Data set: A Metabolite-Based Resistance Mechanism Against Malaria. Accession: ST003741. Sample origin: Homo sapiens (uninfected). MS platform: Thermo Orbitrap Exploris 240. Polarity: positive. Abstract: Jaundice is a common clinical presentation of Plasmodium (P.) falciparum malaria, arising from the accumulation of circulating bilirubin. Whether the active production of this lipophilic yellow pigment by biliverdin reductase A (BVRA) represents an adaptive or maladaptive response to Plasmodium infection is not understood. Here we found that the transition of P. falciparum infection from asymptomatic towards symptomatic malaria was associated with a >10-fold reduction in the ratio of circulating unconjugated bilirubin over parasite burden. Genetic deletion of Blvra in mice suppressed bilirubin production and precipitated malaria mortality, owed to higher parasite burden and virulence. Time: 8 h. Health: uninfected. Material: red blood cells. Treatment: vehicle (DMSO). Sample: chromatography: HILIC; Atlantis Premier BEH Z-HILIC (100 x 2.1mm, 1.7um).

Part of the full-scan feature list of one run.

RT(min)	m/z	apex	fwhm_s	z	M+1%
6.79	217.154	7.0e4	8	-	-
6.80	148.097	9.9e4	14	-	-
6.80	241.146	9.7e4	25	-	-
6.80	708.510	6.2e4	19	1	65
6.80	241.164	6.2e4	18	-	-
6.82	144.102	4.2e5	38	-	-
6.83	162.112	2.2e5	4	-	-
6.86	182.117	1.7e5	10	1	14
6.86	588.211	7.5e4	16	1	23
6.86	118.083	7.0e4	7	-	-
6.86	202.053	6.3e4	11	-	-
6.88	276.155	3.2e5	16	1	12
6.88	146.165	1.8e5	13	1	10
6.88	190.979	6.8e4	61	-	-
6.89	88.075	4.3e5	8	-	-
6.89	79.021	2.0e5	12	-	-
6.89	144.957	9.7e4	98	-	-
6.89	447.342	6.4e4	9	1	34
6.91	162.112	4.2e5	5	-	-
6.91	104.070	2.0e5	14	-	-
6.91	230.113	1.5e5	10	-	-
6.91	122.099	1.3e5	7	-	-
6.91	160.092	1.2e5	13	-	-
6.91	242.991	8.1e4	7	-	-
6.91	261.038	5.4e4	9	-	-
6.91	733.254	5.3e4	7	1	53
6.91	284.017	5.3e4	6	-	-
6.91	368.219	5.2e4	12	-	-
6.92	220.011	7.2e4	13	-	-
6.92	160.102	5.6e4	10	-	-
6.94	116.070	2.2e5	14	-	-
6.94	167.013	5.7e4	87	-	-
6.96	70.065	9.9e4	24	-	-
6.97	162.112	5.2e5	4	-	-
6.97	184.133	1.3e5	12	-	-
6.97	374.301	1.3e5	54	-	-
6.97	200.121	1.2e5	13	-	-
6.97	375.321	8.7e4	36	1	25
6.97	204.103	8.5e4	12	-	-
6.97	364.342	5.9e4	13	-	-
6.97	219.145	5.5e4	14	-	-
6.99	204.134	4.5e5	8	1	11
6.99	194.117	4.4e5	17	-	-
6.99	218.150	4.1e5	7	1	8
6.99	113.107	3.0e5	12	-	-
6.99	90.091	1.3e5	107	-	-
6.99	100.075	1.1e5	6	-	-
7.00	88.076	4.3e5	23	1	6
7.00	184.985	3.9e5	50	-	-
7.00	172.133	3.3e5	10	1	10
7.00	185.128	1.3e5	8	-	-
7.00	362.228	1.0e5	6	-	-
7.00	241.095	7.5e4	6	-	-
7.02	130.159	3.9e5	16	-	-
7.02	225.121	1.3e5	7	-	-
7.02	174.107	6.5e4	6	-	-
7.03	186.112	1.0e5	9	-	-
7.03	204.136	9.0e4	5	-	-
7.03	225.126	6.0e4	68	-	-
7.05	194.138	2.6e5	13	1	9
7.05	139.123	2.4e5	57	1	12
7.05	221.092	8.1e4	11	-	-
7.06	132.102	4.2e5	6	-	-
7.06	184.985	3.7e5	7	-	-
7.06	195.123	3.3e5	29	-	-
7.06	114.066	2.3e5	66	-	-
7.06	106.086	1.9e5	17	-	-
7.08	120.084	2.1e5	6	-	-
7.08	241.147	7.8e4	21	-	-
7.09	146.081	4.0e5	7	1	8
7.09	121.089	1.6e5	4	-	-
7.09	202.144	8.4e4	8	-	-
7.11	175.144	4.8e5	8	1	8
7.11	212.068	7.3e4	11	-	-
7.12	75.100	2.4e5	44	-	-
7.12	176.008	7.1e4	7	-	-
7.14	74.078	5.1e5	8	-	-
7.14	158.092	2.3e5	7	-	-
7.14	64.016	2.1e5	24	-	-
7.14	204.123	1.7e5	21	-	-
7.14	196.094	1.5e5	8	-	-
7.14	117.067	1.1e5	10	-	-
7.14	186.944	7.1e4	10	-	-
7.14	237.087	7.1e4	10	-	-
7.14	403.114	5.6e4	6	-	-
7.14	430.113	5.5e4	5	-	-
7.14	287.053	5.3e4	8	-	-
7.16	120.084	3.2e5	5	-	-
7.16	278.117	2.1e5	8	1	14
7.16	170.970	1.7e5	7	-	-
7.16	160.034	1.3e5	8	-	-
7.16	601.318	7.6e4	7	-	-
7.16	316.072	7.2e4	5	-	-
7.16	261.130	6.6e4	29	-	-
7.16	294.154	5.7e4	20	-	-
7.16	165.051	5.6e4	6	-	-
7.19	228.159	9.2e4	9	-	-
7.20	203.223	3.3e5	12	1	10
7.23	170.117	5.5e5	4	1	12
7.23	188.128	5.0e5	9	-	-
7.23	113.107	3.7e5	19	1	8
7.25	194.117	5.0e5	10	-	-
7.25	144.138	6.9e4	58	-	-
7.28	130.159	4.3e5	8	-	-
7.28	115.123	3.0e5	30	-	-
7.28	139.123	2.5e5	5	-	-
7.28	284.206	9.9e4	72	-	-
7.28	190.143	8.8e4	6	-	-
7.28	241.146	6.9e4	6	-	-
7.29	69.045	7.7e4	30	-	-
7.29	166.086	5.7e4	15	-	-
7.31	64.016	2.5e5	16	-	-
7.31	162.107	2.2e5	9	-	-
7.31	157.133	6.5e4	38	-	-
7.32	162.118	3.1e5	6	1	7
7.32	186.981	1.6e5	59	-	-
7.32	184.181	1.6e5	26	-	-
7.32	240.180	1.2e5	19	-	-
7.32	112.095	1.0e5	78	-	-
7.34	88.076	2.6e5	8	1	7
7.34	217.104	1.1e5	31	-	-
7.34	156.149	5.7e4	38	-	-
7.34	198.076	5.4e4	9	-	-
7.36	102.091	1.7e5	8	-	-
7.37	184.094	4.9e5	9	1	8
7.37	139.123	2.6e5	17	-	-
7.37	114.091	1.1e5	54	-	-
7.37	214.143	8.4e4	13	-	-
7.37	116.107	5.6e4	25	-	-
7.39	185.983	4.9e5	9	-	-
7.39	184.985	3.9e5	16	-	-
7.39	117.138	7.7e4	34	-	-
7.40	115.123	2.8e5	11	-	-
7.40	90.055	1.6e5	19	-	-
7.40	165.058	9.7e4	6	-	-
7.40	173.078	7.5e4	19	-	-
7.42	113.107	3.9e5	14	-	-
7.42	215.139	3.5e5	6	1	10
7.42	125.938	1.7e5	7	-	-
7.43	130.159	4.1e5	11	-	-
7.43	88.076	2.7e5	10	-	-
7.43	184.181	1.8e5	10	-	-
7.43	189.123	1.0e5	12	-	-
7.43	241.148	7.1e4	6	-	-
7.45	146.165	3.5e5	6	-	-
7.45	182.165	1.1e5	37	-	-
7.45	131.118	8.9e4	94	-	-
7.45	307.143	8.6e4	5	-	-
7.45	127.935	7.7e4	9	-	-
7.46	305.148	2.5e5	6	-	-
7.46	143.154	9.1e4	30	-	-
7.48	182.081	5.5e5	3	-	-
7.49	248.014	2.3e5	5	-	-
7.49	85.028	2.0e5	5	-	-
7.49	79.989	1.6e5	4	-	-
7.49	230.152	1.4e5	5	-	-
7.49	246.108	8.7e4	6	-	-
7.49	74.098	5.4e4	11	-	-
7.49	235.076	5.2e4	7	-	-
7.51	102.091	4.0e5	4	-	-
7.51	140.995	3.4e5	5	-	-
7.51	102.128	1.9e5	48	-	-
7.51	210.196	9.1e4	22	-	-
7.51	231.099	5.4e4	8	-	-
7.52	277.104	5.1e5	12	1	13
7.52	190.143	4.1e5	6	-	-
7.52	202.143	3.1e5	9	1	14
7.52	189.052	1.3e5	11	-	-
7.52	368.219	1.2e5	14	1	27
7.52	284.029	1.0e5	4	-	-
7.52	365.157	7.5e4	18	-	-
7.52	315.156	6.2e4	9	-	-
7.52	201.065	5.9e4	4	-	-
7.54	188.101	5.5e5	7	-	-
7.54	233.078	3.8e5	10	-	-
7.54	165.054	1.9e5	8	-	-
7.54	203.139	1.3e5	6	-	-
7.54	156.042	1.1e5	9	-	-
7.54	347.183	8.1e4	13	-	-
7.54	289.141	8.0e4	9	-	-
7.54	136.075	7.6e4	5	-	-
7.54	459.308	7.5e4	16	-	-
7.54	401.266	6.4e4	15	-	-
7.54	171.074	5.8e4	7	-	-
7.54	266.151	5.6e4	17	-	-
7.56	321.131	1.7e5	12	-	-
7.56	409.183	6.1e4	17	-	-
7.57	257.993	4.7e5	12	1	10
7.57	302.987	8.6e4	6	-	-
7.57	415.281	6.9e4	29	1	31
7.57	445.292	6.2e4	12	-	-
7.59	60.304	7.6e4	4	-	-
7.60	503.334	6.1e4	16	-	-
7.62	122.921	1.7e5	11	-	-
7.63	270.855	7.2e4	38	-	-
7.65	300.084	4.8e5	4	-	-
7.65	338.040	2.4e5	4	-	-
7.65	278.967	7.6e4	4	-	-
7.65	422.001	6.7e4	5	-	-
7.65	241.011	6.1e4	4	-	-
